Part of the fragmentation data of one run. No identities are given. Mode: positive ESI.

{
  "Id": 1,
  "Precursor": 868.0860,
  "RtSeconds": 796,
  "Mz": [115.0817,221.1380,515.5131,672.5979,822.5192,823.9076,825.0512,826.9822,827.5239,868.0818],
  "I": [2,1,2,3,2,2,2,2,2,100]
}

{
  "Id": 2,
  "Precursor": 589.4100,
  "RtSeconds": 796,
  "Mz": [59.0476,153.1009,157.1225,157.1314,175.1339,219.1667,238.0320,289.2074,294.2480,576.8638],
  "I": [27,34,29,28,35,39,29,26,100,34]
}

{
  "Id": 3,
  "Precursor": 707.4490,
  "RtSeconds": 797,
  "Mz": [115.0844,117.0960,175.1317,224.1666,233.1780,359.1684,441.3097,607.3854,672.6526,707.4496],
  "I": [8,9,9,7,14,10,11,10,18,100]
}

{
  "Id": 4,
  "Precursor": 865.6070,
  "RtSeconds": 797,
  "Mz": [180.1106,186.1240,291.2141,302.2113,405.2430,413.1447,622.7582,855.9844,857.5917,865.5969],
  "I": [49,34,29,42,28,35,51,30,31,100]
}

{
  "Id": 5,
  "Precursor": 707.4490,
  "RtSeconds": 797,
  "Mz": [101.0567,137.1061,290.1519,311.3315,441.3024,487.3438,516.2554,607.3577,680.3882,707.4572],
  "I": [10,8,12,7,13,9,12,7,8,100]
}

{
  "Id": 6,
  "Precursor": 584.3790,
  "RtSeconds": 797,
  "Mz": [59.0483,133.0804,133.0896,138.0927,148.0667,315.1943,390.2585,403.2584,550.3998,566.3050],
  "I": [56,100,56,40,77,59,44,39,95,40]
}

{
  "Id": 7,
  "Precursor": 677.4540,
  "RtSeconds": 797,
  "Mz": [151.0861,309.0709,320.1861,404.7489,439.2296,499.3058,537.5145,615.2754,619.4186,677.4441],
  "I": [8,8,11,10,20,9,13,8,12,100]
}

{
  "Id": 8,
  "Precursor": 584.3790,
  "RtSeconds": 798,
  "Mz": [117.0955,133.0850,133.0912,133.1097,316.1826,429.2797,431.2761,442.2263,537.3340,537.3741],
  "I": [41,100,88,55,38,59,45,46,56,42]
}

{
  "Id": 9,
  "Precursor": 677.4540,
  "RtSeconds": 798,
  "Mz": [89.0617,335.2534,379.2198,388.2498,421.3069,439.2512,537.4767,537.5002,593.1163,602.8907],
  "I": [82,59,68,59,91,64,95,87,80,100]
}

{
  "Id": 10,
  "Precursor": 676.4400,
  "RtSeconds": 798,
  "Mz": [175.1373,274.1151,313.7016,343.2064,345.1969,433.2586,475.1746,540.4118,623.5099,676.4432],
  "I": [11,9,8,8,12,10,8,8,11,100]
}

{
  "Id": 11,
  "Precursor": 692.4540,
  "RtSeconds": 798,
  "Mz": [179.1821,277.1162,311.2132,313.2141,491.3292,593.6227,632.5234,650.9774,655.6699,692.4572],
  "I": [4,6,5,5,3,4,5,4,4,100]
}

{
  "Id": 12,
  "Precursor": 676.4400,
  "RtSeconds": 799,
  "Mz": [251.1890,259.0973,355.1636,409.3524,456.2693,499.3683,534.3325,548.8838,603.3311,636.9802],
  "I": [35,30,33,34,33,33,33,100,34,54]
}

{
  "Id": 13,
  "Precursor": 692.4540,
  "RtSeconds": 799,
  "Mz": [101.0619,173.1197,179.0268,211.1277,362.2091,435.2750,492.7274,517.2307,602.5304,692.4614],
  "I": [2,4,3,3,3,6,3,3,3,100]
}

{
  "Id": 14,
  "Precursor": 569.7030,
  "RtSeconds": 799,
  "Mz": [133.0870,133.0992,233.1773,329.2231,371.2390,379.2478,403.2706,410.2565,552.3884,552.5020],
  "I": [100,77,45,99,68,46,57,57,59,96]
}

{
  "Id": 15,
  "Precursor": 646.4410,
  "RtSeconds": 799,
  "Mz": [81.0381,132.1089,369.2323,388.7466,458.8124,459.0484,497.8011,625.0802,629.4775,646.4346],
  "I": [48,30,22,25,28,71,25,32,22,100]
}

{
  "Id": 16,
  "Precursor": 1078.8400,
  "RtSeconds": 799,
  "Mz": [115.0774,115.1055,116.1178,173.1598,289.2401,712.0883,728.4275,994.1112,1062.8013,1078.8530],
  "I": [29,36,22,100,29,39,21,23,31,58]
}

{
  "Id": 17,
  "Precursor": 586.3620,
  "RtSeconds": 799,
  "Mz": [134.1061,220.1663,351.1296,428.2012,440.3113,447.4204,473.2904,504.9691,567.6843,577.1608],
  "I": [57,60,69,57,57,77,63,94,97,100]
}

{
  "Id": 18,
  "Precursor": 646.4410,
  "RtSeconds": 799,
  "Mz": [245.1031,320.3425,323.1622,409.3092,493.2984,513.3422,519.3208,565.1774,612.8898,646.4353],
  "I": [70,36,35,36,61,46,35,36,38,100]
}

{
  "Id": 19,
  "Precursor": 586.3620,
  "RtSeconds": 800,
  "Mz": [203.1666,261.0762,279.1617,357.2503,364.1222,383.1942,505.9267,528.7565,531.3666,584.1990],
  "I": [30,35,100,42,28,31,31,35,32,93]
}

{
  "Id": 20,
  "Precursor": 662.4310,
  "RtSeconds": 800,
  "Mz": [239.1685,281.0061,383.1477,401.3798,409.7755,520.5203,551.3361,620.3980,638.2023,662.4340],
  "I": [39,23,37,23,21,20,38,21,100,33]
}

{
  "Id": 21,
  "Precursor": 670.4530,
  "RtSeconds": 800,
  "Mz": [89.0641,413.3279,413.3477,459.2759,491.3187,533.3577,572.5162,628.4005,647.8419,670.4500],
  "I": [6,9,15,7,9,7,8,11,8,100]
}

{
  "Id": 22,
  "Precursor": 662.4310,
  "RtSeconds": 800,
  "Mz": [157.1068,158.0917,239.2376,319.1749,451.4763,461.7986,543.4614,575.3499,580.4324,662.4281],
  "I": [18,26,19,17,21,42,17,17,43,100]
}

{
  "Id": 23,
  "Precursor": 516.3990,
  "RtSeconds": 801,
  "Mz": [120.0796,123.1150,345.3114,350.9261,438.3805,471.3388,475.2424,476.2988,476.3832,516.3989],
  "I": [28,64,31,29,29,52,28,44,61,100]
}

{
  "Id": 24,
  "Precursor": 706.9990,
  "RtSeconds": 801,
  "Mz": [87.0412,108.0911,157.1073,177.1441,233.1750,494.3380,607.3996,649.3499,663.4534,666.9665],
  "I": [62,69,51,77,64,49,81,74,100,96]
}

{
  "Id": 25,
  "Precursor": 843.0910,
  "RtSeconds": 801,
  "Mz": [117.0891,175.1364,186.1228,215.1398,331.7224,357.2369,447.3276,505.3466,797.5364,843.0981],
  "I": [56,61,68,62,100,53,66,69,56,89]
}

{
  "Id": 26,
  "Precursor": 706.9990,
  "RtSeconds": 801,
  "Mz": [79.0701,115.0727,117.0883,117.0992,203.1322,233.1830,244.1528,623.4760,663.4574,680.4097],
  "I": [67,69,67,60,69,55,57,91,100,57]
}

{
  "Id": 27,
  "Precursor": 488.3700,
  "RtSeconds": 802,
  "Mz": [99.1182,127.1122,327.2508,327.2771,328.2536,328.2700,346.3517,401.2440,461.3694,488.3770],
  "I": [7,8,100,11,5,18,4,5,4,39]
}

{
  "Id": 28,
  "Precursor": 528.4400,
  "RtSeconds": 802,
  "Mz": [105.0735,126.0916,127.0784,127.0996,144.1019,149.0624,162.1147,510.4519,511.4578,528.4476],
  "I": [5,13,7,8,7,5,8,100,43,5]
}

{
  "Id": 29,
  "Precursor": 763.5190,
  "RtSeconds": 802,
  "Mz": [215.1546,217.1514,242.0345,467.3586,534.3920,612.4102,713.5474,715.9578,725.4951,727.3891],
  "I": [100,37,27,29,33,35,27,32,41,40]
}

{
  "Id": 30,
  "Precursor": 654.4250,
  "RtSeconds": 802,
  "Mz": [149.0246,183.0772,249.1645,265.1099,358.8705,501.3854,501.4080,575.0900,609.4172,642.0809],
  "I": [44,38,35,40,100,98,60,70,38,40]
}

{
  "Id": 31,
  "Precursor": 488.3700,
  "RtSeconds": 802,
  "Mz": [119.9541,125.1310,127.1126,133.0595,153.0833,188.9270,327.2534,328.2570,447.3444,488.3654],
  "I": [4,6,4,5,14,4,100,33,9,81]
}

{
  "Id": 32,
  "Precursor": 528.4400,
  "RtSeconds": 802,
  "Mz": [81.0702,85.0709,126.0859,126.0930,162.1284,366.3899,384.3817,510.4525,511.4517,511.4745],
  "I": [5,9,7,6,5,5,8,100,42,8]
}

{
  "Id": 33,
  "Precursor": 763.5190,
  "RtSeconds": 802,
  "Mz": [59.0513,165.1028,223.1664,345.2177,480.1990,483.3541,494.3513,565.0865,658.3365,729.5082],
  "I": [69,94,67,59,100,73,73,92,73,82]
}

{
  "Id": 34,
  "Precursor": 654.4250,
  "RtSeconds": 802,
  "Mz": [259.2377,269.2625,271.1764,293.2295,345.2457,421.3013,487.2952,543.3946,559.4053,619.4284],
  "I": [33,28,38,31,24,100,25,24,49,30]
}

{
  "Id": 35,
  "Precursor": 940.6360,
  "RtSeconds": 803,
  "Mz": [365.7612,401.7266,446.2904,449.2859,593.3204,688.2410,725.4549,842.4781,926.0731,940.6247],
  "I": [4,6,3,3,3,3,3,4,3,100]
}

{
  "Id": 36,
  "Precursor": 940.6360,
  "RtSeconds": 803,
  "Mz": [137.1041,339.2854,350.7561,552.0978,604.5110,621.3220,634.9333,715.4974,728.4717,940.6301],
  "I": [4,3,7,3,4,3,8,4,4,100]
}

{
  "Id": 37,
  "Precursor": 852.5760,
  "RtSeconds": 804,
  "Mz": [175.1375,233.1906,351.2283,478.9265,602.7843,641.0023,768.7839,774.0507,824.5590,852.5766],
  "I": [7,2,2,2,1,2,2,6,2,100]
}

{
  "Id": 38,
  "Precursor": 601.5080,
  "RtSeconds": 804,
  "Mz": [207.0806,279.0727,406.3162,433.9602,462.6761,482.2968,518.3461,520.9871,559.3868,584.4661],
  "I": [56,52,50,54,93,100,70,74,93,50]
}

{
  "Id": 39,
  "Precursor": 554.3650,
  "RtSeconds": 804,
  "Mz": [81.0330,100.1122,117.0846,202.1084,329.2602,405.2418,417.7663,446.2876,547.0166,554.3729],
  "I": [10,9,9,24,15,10,13,11,9,100]
}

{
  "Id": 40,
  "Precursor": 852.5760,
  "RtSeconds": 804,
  "Mz": [164.2077,212.1488,371.3789,445.4099,581.3861,628.5494,674.7483,769.9520,796.8879,852.5765],
  "I": [1,1,2,1,1,1,1,1,2,100]
}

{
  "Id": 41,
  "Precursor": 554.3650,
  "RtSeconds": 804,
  "Mz": [112.1176,181.1248,211.2052,233.0296,265.1039,269.1913,298.2874,336.2296,487.4319,538.2222],
  "I": [49,88,47,49,47,56,84,58,60,100]
}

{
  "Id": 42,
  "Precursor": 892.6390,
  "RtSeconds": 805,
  "Mz": [117.0938,165.1069,173.1194,290.7267,361.2394,649.5262,718.1371,821.4231,857.3726,892.6302],
  "I": [13,14,8,12,8,8,8,11,13,100]
}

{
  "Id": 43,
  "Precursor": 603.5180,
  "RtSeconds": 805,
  "Mz": [133.0861,213.1716,221.2255,307.1859,321.1490,395.2918,431.2780,502.8422,557.4902,603.5237],
  "I": [36,18,14,11,11,17,13,21,19,100]
}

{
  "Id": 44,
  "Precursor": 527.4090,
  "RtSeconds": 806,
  "Mz": [193.1553,195.1188,203.1176,239.1513,335.0400,375.0415,380.3043,396.4500,444.0586,520.5389],
  "I": [43,43,94,72,53,68,79,55,74,100]
}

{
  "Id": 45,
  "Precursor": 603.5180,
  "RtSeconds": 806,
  "Mz": [100.1092,123.0814,186.1282,293.6822,344.2624,345.2055,378.9928,437.2210,547.3770,576.0475],
  "I": [23,19,100,41,21,22,31,21,21,22]
}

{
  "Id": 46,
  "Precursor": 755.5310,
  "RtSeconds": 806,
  "Mz": [115.0723,115.0793,117.0943,125.0971,139.1521,175.1360,389.2464,543.8182,596.4914,715.4150],
  "I": [36,38,100,39,81,82,49,38,46,43]
}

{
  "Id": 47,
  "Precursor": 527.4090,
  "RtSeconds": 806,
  "Mz": [76.0412,219.2181,228.1293,263.1388,276.2257,296.1718,391.3997,457.1340,500.2932,527.4121],
  "I": [16,21,19,17,16,30,18,24,21,100]
}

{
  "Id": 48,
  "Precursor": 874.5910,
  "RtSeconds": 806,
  "Mz": [116.0782,197.2280,258.1615,386.2167,437.2719,479.3389,561.3817,592.3749,637.1118,718.1514],
  "I": [68,58,86,60,49,54,56,49,100,93]
}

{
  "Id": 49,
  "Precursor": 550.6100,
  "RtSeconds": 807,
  "Mz": [109.0998,137.1326,189.1000,196.1519,256.1759,278.1555,338.3433,497.4072,519.5275,520.4029],
  "I": [87,83,93,77,83,80,80,77,100,80]
}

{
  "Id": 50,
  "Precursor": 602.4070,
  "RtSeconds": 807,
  "Mz": [99.0860,127.1555,173.1398,317.0982,323.1911,417.2807,458.3291,482.9365,556.4543,585.5226],
  "I": [53,70,87,97,45,85,49,61,51,100]
}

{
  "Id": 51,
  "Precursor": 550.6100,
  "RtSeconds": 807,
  "Mz": [176.9496,219.1742,228.0312,229.1538,253.1330,265.1754,308.3191,439.2123,469.9679,532.4755],
  "I": [100,34,37,34,34,34,72,42,61,80]
}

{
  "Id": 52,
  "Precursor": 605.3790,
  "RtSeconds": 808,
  "Mz": [113.0622,261.0728,270.1536,293.2121,335.3033,438.8703,475.2312,521.2921,575.6271,587.4341],
  "I": [53,27,43,31,35,100,31,30,53,30]
}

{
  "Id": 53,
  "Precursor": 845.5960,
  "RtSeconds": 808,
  "Mz": [341.1635,348.1949,370.9187,471.2431,575.5668,592.3466,722.8080,729.5528,792.6488,845.5999],
  "I": [1,1,1,1,1,1,1,1,1,100]
}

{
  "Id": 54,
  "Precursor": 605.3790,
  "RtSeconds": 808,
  "Mz": [57.0672,232.8166,349.2622,380.7492,390.2882,421.2469,421.2560,445.3133,524.4345,569.4114],
  "I": [37,42,62,47,64,40,100,42,39,37]
}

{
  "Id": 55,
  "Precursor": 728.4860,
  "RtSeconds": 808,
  "Mz": [117.0943,204.1589,271.2747,416.0551,455.3766,460.1727,539.0812,683.0885,684.1564,693.5875],
  "I": [32,33,24,100,33,67,24,24,47,29]
}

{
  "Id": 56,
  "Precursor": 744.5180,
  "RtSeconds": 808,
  "Mz": [175.1345,277.2148,370.3923,471.2655,524.3818,551.5012,564.3044,635.4893,662.2943,744.5215],
  "I": [93,54,69,54,54,100,69,57,74,78]
}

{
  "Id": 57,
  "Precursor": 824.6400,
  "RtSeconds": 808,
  "Mz": [227.1861,227.2002,228.2117,492.9884,599.4996,611.2885,640.8222,771.6162,780.6747,794.5154],
  "I": [32,75,100,30,58,32,29,32,72,29]
}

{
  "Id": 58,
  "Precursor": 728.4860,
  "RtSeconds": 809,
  "Mz": [227.1317,233.1725,415.9336,472.2970,472.7236,485.4026,595.7286,701.7362,719.4852,728.4960],
  "I": [1,2,1,1,1,1,1,1,1,100]
}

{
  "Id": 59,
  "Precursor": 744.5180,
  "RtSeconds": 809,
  "Mz": [175.1309,195.0073,233.1774,278.2344,291.2287,312.2604,385.0875,447.2984,648.4561,658.9704],
  "I": [100,49,70,67,79,38,38,47,49,44]
}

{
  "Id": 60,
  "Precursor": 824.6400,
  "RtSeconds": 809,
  "Mz": [176.1352,227.1977,227.2065,444.8332,509.3859,599.4861,772.6116,773.6237,803.0195,824.6472],
  "I": [3,6,16,3,3,3,7,5,3,100]
}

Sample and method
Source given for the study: cover crops
Preparation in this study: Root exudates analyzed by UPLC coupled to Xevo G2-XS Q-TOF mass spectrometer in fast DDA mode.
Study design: Root exudates of about 19 cover crop species were profiled by untapped LC-MS/MS in data-dependent acquisition mode. Each species has about three replicates, alongside pooled QC and blank samples. The design supports comparing exudate profiles between species.
Material: root exudate
Project: CoverCrop RootExudates LCMS/MS DDA
